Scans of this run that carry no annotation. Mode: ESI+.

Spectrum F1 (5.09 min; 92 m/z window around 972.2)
strong (>30%): 1155.370 940.467 940.427 914.577 872.489 871.448 870.494 870.457 852.425 814.542 811.531 795.490 790.525 738.674 737.074 727.570 686.339 138.054

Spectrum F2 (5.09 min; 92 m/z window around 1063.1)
strong (>30%): 1187.589 993.380 880.518 866.691 849.419 847.558 842.627 842.539 836.507 834.018 829.516 812.473 801.595 796.363 790.378 644.645 507.165 204.089

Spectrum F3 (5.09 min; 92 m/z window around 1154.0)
strong (>30%): 1195.617 1174.568 1173.603 1172.565 1137.683 1033.330 1013.434 1005.387 969.237 965.461 940.399 904.246 816.422 756.363 738.359 366.145 204.081 138.053

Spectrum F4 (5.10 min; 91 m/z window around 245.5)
strong (>30%): 281.049 279.157 276.177 267.062 237.101 223.060 217.103 207.031 205.084 182.958 149.022
medium (5-30%): 239.090 225.057 223.985 214.914 208.941 201.006 141.956

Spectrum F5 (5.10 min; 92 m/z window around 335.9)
strong (>30%): 379.883 379.548 329.146 297.081 281.048
medium (5-30%): 444.754 371.099 341.689 335.187 312.007 308.087 301.139 299.062 298.081 283.046 282.050 221.127 136.073

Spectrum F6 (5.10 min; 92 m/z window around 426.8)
strong (>30%): 469.209 422.918
medium (5-30%): 655.384 654.377 613.365 486.290 471.209 470.215 423.585 423.253 419.237 418.983 418.738 406.190 327.692 320.158 313.120 136.074

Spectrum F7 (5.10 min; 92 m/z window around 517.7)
strong (>30%): 485.204 441.799
medium (5-30%): 686.345 654.375 558.303 557.969 531.214 523.777 491.189 488.268 486.205 459.808 445.792 443.804 442.796 329.114 166.052 136.075

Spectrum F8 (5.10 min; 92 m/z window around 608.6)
strong (>30%): 587.290 586.795 568.783
medium (5-30%): 1041.478 1023.468 941.439 940.441 922.424 756.350 634.374 633.873 587.798 569.280 512.238 417.231 233.148 201.120 132.099

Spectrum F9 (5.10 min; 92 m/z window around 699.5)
strong (>30%): 707.325 671.305 606.274 605.764 529.263 528.277
medium (5-30%): 1172.572 943.410 815.342 715.408 706.340 686.337 682.359 664.303 662.332 632.726 583.749 182.076

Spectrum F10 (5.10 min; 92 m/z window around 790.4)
strong (>30%): 811.367
medium (5-30%): 837.480 834.389 833.342 826.520 813.405 812.394 812.367 811.409 782.452 781.458 731.728 671.117 667.287 650.637 629.705 591.673 576.105

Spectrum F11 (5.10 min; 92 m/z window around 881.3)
strong (>30%): 1174.475 1173.494 1073.446 1029.491 990.443 926.400 926.373 922.015 877.912 856.486 851.420 804.337 770.397 769.440 712.568 701.298 587.221 204.082

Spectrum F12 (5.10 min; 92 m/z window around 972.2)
strong (>30%): 1187.107 1086.122 972.531 945.479 941.432 931.357 887.457 873.386 871.451 859.858 812.135 798.485 783.692 731.496 705.736 204.084 168.063 138.050

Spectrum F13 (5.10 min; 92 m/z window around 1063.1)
strong (>30%): 1047.530 1046.438 1045.432 1023.529 1018.368 955.413 950.596 942.437 890.566 882.445 877.476 844.124 825.408 824.411 806.501 686.366 686.334 204.089

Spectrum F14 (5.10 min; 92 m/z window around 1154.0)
strong (>30%): 1187.104 1137.643 1021.652 993.258 966.580 953.446 939.490 937.600 936.769 920.479 919.055 893.410 890.466 882.421 871.502 865.714 804.522 204.087

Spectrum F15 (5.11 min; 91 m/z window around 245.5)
strong (>30%): 281.050 279.157 267.061 223.986 223.062 217.104 207.030 205.084 182.961 149.022
medium (5-30%): 283.779 276.178 239.088 225.057 224.067 208.940 154.999 141.956

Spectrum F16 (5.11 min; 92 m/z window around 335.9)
strong (>30%): 379.546 297.079 281.048
medium (5-30%): 379.880 379.561 371.096 355.066 354.479 329.144 327.179 326.922 312.004 308.086 301.138 299.068 298.081 283.046 282.050

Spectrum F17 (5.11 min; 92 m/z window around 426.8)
strong (>30%): 654.379 469.210 423.253 422.920 406.191
medium (5-30%): 655.379 613.363 584.334 582.302 500.280 487.290 486.289 470.213 423.591 419.249 406.692 327.694 272.170

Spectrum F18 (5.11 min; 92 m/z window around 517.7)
strong (>30%): 686.340 558.991 558.669 512.238 485.203 441.798 136.073
medium (5-30%): 620.259 531.210 488.264 486.286 486.204 445.795 442.801 320.122 291.125 283.137 190.079

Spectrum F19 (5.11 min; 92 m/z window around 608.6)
strong (>30%): 634.378 633.874 587.293 586.793
medium (5-30%): 940.432 757.351 756.351 655.382 654.380 649.323 644.858 634.875 613.360 587.791 569.283 568.783 512.239 233.147

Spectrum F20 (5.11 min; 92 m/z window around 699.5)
strong (>30%): 672.307 671.309
medium (5-30%): 815.347 769.405 696.339 671.822 664.326 663.842 662.319 661.316 660.839 658.372 657.317 624.333 606.254 605.760 557.600 471.279

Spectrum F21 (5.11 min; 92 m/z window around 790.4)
strong (>30%): 812.376 811.367
medium (5-30%): 838.493 837.991 837.492 836.474 833.339 813.377 781.458 705.705 696.335 691.278 685.552 204.085
weak (<5%): 782.448 767.379 717.698 702.547

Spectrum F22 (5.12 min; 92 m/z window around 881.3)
strong (>30%): 1174.478 1173.510 1173.467 943.387 877.911 877.428 871.472 870.471 856.364 855.331 839.420 838.472 816.330 700.310 641.355 622.622 204.082 138.053

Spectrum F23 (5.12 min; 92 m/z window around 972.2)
strong (>30%): 1187.622 1187.161 1186.613 1126.583 971.504 937.420 919.333 818.323 808.714 780.385 727.362 720.624 366.140 204.085 186.070 168.063 138.052 126.058

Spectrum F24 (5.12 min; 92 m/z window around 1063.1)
strong (>30%): 1047.430 1046.443 1045.458 1024.461 1023.471 920.266 875.799 849.398 813.457 807.470 740.583 715.348 687.340 686.374 686.341 669.339 620.271 497.258

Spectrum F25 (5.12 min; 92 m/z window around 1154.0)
strong (>30%): 1187.646 1187.100 1126.581 1076.518 1030.504 1023.212 1010.337 934.614 912.567 892.929 837.450 822.419 806.483 797.716 786.507 204.083 168.061 138.050

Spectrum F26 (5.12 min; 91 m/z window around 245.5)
strong (>30%): 283.776 281.047 279.156 267.060 223.985 223.061 217.102 207.028 182.959 149.020
medium (5-30%): 239.086 224.061 214.913 208.939 205.082 190.936 155.001 141.956

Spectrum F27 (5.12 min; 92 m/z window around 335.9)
strong (>30%): 297.079 281.048
medium (5-30%): 380.213 379.879 379.544 371.097 355.068 354.808 354.475 327.177 326.927 312.003 308.083 301.139 299.067 298.080 283.044 282.047

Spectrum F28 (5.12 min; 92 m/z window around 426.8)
strong (>30%): 423.252 422.917 419.497 419.248 406.190
medium (5-30%): 655.381 654.379 613.360 584.334 582.299 487.289 486.288 469.207 423.588 419.751 406.691 327.693 272.168

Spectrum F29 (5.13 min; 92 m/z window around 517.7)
strong (>30%): 559.331 558.997 558.662
medium (5-30%): 686.340 559.665 523.226 512.237 485.201 441.799 404.208 320.120 291.129 136.073
weak (<5%): 730.428 620.265 531.210 442.798 283.136

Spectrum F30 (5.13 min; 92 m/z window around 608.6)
strong (>30%): 634.376 633.868
medium (5-30%): 654.378 649.329 634.874 613.359 587.292 586.793
weak (<5%): 838.483 655.383 652.851 650.323 645.359 644.855 635.380

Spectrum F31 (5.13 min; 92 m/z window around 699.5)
strong (>30%): 672.313 671.308
medium (5-30%): 695.298 686.339 673.313 671.821 667.833 663.313 641.355
weak (<5%): 689.165 688.304 687.331 679.815 677.837 656.851 627.270 227.103 204.086

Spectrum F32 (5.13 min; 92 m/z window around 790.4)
strong (>30%): 837.989 837.481 812.373 811.367
medium (5-30%): 839.019 838.490 833.358 813.380 781.444 767.458 696.342
weak (<5%): 820.437 814.371 811.228 788.455 787.395 658.377 138.053

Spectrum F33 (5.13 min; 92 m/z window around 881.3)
strong (>30%): 1187.609 1174.526 1173.484 1153.589 891.335 871.492 870.483 860.481 848.987 848.465 847.956 838.487 769.702 761.434 760.421 727.356 721.352 204.082

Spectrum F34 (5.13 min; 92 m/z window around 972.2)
strong (>30%): 1187.120 1127.070 946.372 887.461 870.482 856.216 809.722 791.723 744.351 743.334 739.613 728.338 686.324 366.134 204.085 168.064 138.055 126.054

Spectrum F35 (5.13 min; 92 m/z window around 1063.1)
strong (>30%): 1087.584 1045.437 1024.488 1023.468 1023.411 939.399 812.406 807.418 797.278 727.363 687.354 687.333 686.376 686.341 497.263 396.223 283.133
medium (5-30%): 446.220

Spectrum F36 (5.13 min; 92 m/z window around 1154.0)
strong (>30%): 1187.129 1186.642 1132.632 1131.492 1127.084 1077.030 1022.271 994.333 983.874 983.240 952.495 924.320 897.381 888.235 867.333 844.518 204.083 168.068

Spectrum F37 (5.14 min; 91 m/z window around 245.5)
strong (>30%): 281.046 279.156 267.059 223.986 223.062 217.103 207.031 205.085 149.020
medium (5-30%): 283.777 239.087 224.061 214.916 208.942 201.009 190.936 182.962 141.958

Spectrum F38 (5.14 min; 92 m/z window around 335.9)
strong (>30%): 297.080 281.049
medium (5-30%): 379.881 379.548 371.098 355.063 354.813 354.476 349.180 343.187 326.923 312.008 308.087 301.140 299.069 298.083 283.047 282.048

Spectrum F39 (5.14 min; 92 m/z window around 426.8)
strong (>30%): 423.254 422.919 419.503 419.252
medium (5-30%): 673.881 654.379 613.363 521.305 520.969 487.618 487.288 486.291 423.588 419.753 406.691 406.189 327.693 187.142

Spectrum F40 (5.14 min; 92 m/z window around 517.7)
strong (>30%): 559.331 558.998 558.662
medium (5-30%): 730.925 730.417 686.341 559.668 512.237 441.800
weak (<5%): 780.950 674.387 673.886 565.991 215.137 187.141 136.073

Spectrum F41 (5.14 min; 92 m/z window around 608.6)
strong (>30%): 634.370 633.870
medium (5-30%): 838.499 655.379 654.376 652.846 650.327 649.329 644.863 634.877 613.362 587.301 586.815 586.789 571.312 566.323 565.994 486.285

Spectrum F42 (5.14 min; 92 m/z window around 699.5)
strong (>30%): 672.312 671.307
medium (5-30%): 687.279 686.339 684.310 673.885 673.318 666.838 662.354 660.339 641.350 624.336 581.244 528.275 204.083
weak (<5%): 670.243 664.334 471.279

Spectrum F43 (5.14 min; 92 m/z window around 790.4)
strong (>30%): 838.502 837.992 837.490 811.370
medium (5-30%): 1131.637 838.997 838.021 834.399 820.423 812.406 812.374 789.446 788.480 788.441 781.456
weak (<5%): 828.520 810.417 731.436

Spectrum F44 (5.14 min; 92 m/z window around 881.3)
strong (>30%): 903.549 870.466 867.949 859.977 856.959 856.502 856.446 849.483 848.985 848.482 847.938 839.481 838.997 838.521 838.489 837.976 829.430 204.084

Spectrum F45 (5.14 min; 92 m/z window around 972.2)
strong (>30%): 1187.584 1186.610 919.397 881.406 877.339 856.298 855.630 851.337 847.363 827.398 788.789 760.386 727.384 702.611 204.082 168.067 138.053 126.053

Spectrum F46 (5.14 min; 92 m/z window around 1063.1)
strong (>30%): 1101.574 1087.574 1046.461 1045.470 1045.438 1029.561 1026.520 1017.386 932.417 914.295 733.386 733.332 722.428 687.339 686.335 669.320 396.228 283.136

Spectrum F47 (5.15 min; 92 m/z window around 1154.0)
strong (>30%): 1187.123 1132.623 1131.675 1131.606 1016.311 983.400 967.236 943.377 937.523 930.456 921.486 912.348 907.771 902.349 887.456 877.439 718.628 204.084

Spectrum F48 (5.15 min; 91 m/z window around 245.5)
strong (>30%): 245.185
medium (5-30%): 281.049 279.155 276.139 267.060 246.184 239.087 223.985 223.060 217.105 214.916 208.940 207.028 205.084 182.958 155.001 149.021 141.955

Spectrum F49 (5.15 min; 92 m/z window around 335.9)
strong (>30%): 349.180 297.080 281.049
medium (5-30%): 379.553 371.100 370.215 355.064 350.183 343.386 343.193 327.194 312.006 308.089 301.138 299.066 298.082 283.045 282.048

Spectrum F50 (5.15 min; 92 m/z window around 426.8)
strong (>30%): 422.917 419.501 419.251
medium (5-30%): 673.878 654.377 588.328 521.303 520.969 506.267 487.621 487.288 423.250 419.753 410.718 406.188 394.728 187.142 173.126

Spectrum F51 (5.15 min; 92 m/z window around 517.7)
strong (>30%): 559.334 558.998 558.664
medium (5-30%): 559.668 529.220
weak (<5%): 780.953 730.923 730.423 686.343 674.384 529.554 441.798 187.140 136.073

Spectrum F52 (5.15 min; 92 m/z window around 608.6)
strong (>30%): 634.369 633.868
medium (5-30%): 838.491 798.904 656.363 654.374 649.323 634.873 610.788 604.830 588.330 587.303 586.795 573.304 571.643 571.317 566.317 565.994

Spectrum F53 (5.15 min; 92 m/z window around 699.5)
strong (>30%): 671.302
medium (5-30%): 1069.453 1052.453 1051.434 968.442 707.819 705.295 687.288 686.351 682.287 673.873 672.306 662.357 656.351 641.352 612.681 593.657 227.100

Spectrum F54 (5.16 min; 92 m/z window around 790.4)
strong (>30%): 838.500 838.020 837.991 837.489 820.424 811.359 789.447 788.448
medium (5-30%): 1069.475 1051.467 838.990 837.520 821.430 812.365 810.435 749.395 345.133 136.072

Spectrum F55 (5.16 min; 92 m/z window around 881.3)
strong (>30%): 1186.591 877.911 871.469 870.993 870.465 859.971 859.462 856.468 849.484 848.983 848.472 838.596 838.488 822.390 204.083
medium (5-30%): 1187.631 833.339 719.357

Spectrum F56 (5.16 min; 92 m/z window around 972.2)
strong (>30%): 988.477 986.506 903.424 902.371 889.271 880.806 875.631 869.487 858.832 856.313 834.271 822.523 804.376 788.501 743.341 729.651 723.418 722.555

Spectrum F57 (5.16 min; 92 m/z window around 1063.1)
strong (>30%): 1187.154 1187.098 1186.618 1088.615 1070.570 1025.532 971.504 963.340 941.518 900.300 897.554 897.353 895.474 891.385 686.342 669.308 396.218 204.085

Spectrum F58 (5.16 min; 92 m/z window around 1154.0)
strong (>30%): 1187.641 1186.606 1132.503 1131.698 1127.051 1124.537 1124.505 1124.052 1070.476 1055.417 945.219 936.926 904.469 892.541 880.175 866.380 812.516 204.083

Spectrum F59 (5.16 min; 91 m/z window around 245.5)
strong (>30%): 245.185
medium (5-30%): 246.186
weak (<5%): 276.136 223.062

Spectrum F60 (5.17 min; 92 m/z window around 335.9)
strong (>30%): 349.181 297.079 282.050 281.048
medium (5-30%): 379.874 371.096 355.068 350.185 344.219 343.952 343.704 327.198 312.004 308.085 301.137 299.070 298.079 283.045

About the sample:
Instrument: TripleTOF 6600
